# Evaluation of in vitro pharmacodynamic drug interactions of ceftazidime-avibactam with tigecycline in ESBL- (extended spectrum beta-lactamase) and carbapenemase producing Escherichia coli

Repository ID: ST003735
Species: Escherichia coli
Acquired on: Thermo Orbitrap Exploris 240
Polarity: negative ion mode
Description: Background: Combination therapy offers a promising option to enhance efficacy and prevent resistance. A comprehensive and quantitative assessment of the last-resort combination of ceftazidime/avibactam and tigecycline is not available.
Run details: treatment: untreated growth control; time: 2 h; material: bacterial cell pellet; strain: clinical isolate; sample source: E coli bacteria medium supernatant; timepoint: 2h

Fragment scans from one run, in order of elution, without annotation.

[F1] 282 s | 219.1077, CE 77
- Top (50-100%): 137.1045
- Mid (5-20%): 58.6602 / 134.3031 / 188.0904 / 208.2317

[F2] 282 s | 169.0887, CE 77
- Top (50-100%): 72.0091 / 101.9678 / 152.0627 / 169.0889
- High (20-50%): 51.0485 / 86.1017

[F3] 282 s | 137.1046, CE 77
- Top (50-100%): 137.1047
- Low (0-5%): 90.0957 / 94.9811

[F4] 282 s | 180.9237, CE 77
- Top (50-100%): 83.0252
- High (20-50%): 180.9236
- Mid (5-20%): 59.0143 / 85.7210 / 97.2154

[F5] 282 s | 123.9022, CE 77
- Top (50-100%): 123.9023
- Mid (5-20%): 65.4929 / 81.8872 / 109.8481 / 122.2459

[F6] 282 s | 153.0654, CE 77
- Top (50-100%): 40.7113 / 41.5139 / 42.4812 / 95.6448

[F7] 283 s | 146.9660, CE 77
- Top (50-100%): 61.9884
- Low (0-5%): 45.9935

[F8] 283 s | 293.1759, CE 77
- Top (50-100%): 221.1547 / 236.1058
- High (20-50%): 220.1469
- Mid (5-20%): 71.0144 / 192.1157
- Low (0-5%): 119.0620 / 199.8575

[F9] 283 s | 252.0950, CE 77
- Top (50-100%): 170.0915
- High (20-50%): 153.0663
- Mid (5-20%): 72.0094 / 236.9469

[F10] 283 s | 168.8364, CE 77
- Top (50-100%): 72.0093 / 152.0625 / 168.8363

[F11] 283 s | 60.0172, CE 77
- Top (50-100%): 60.0173
- Low (0-5%): 59.0140

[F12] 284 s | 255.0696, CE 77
- Top (50-100%): 61.9885
- Mid (5-20%): 68.9478 / 144.9660 / 154.1213 / 208.2064 / 236.2134
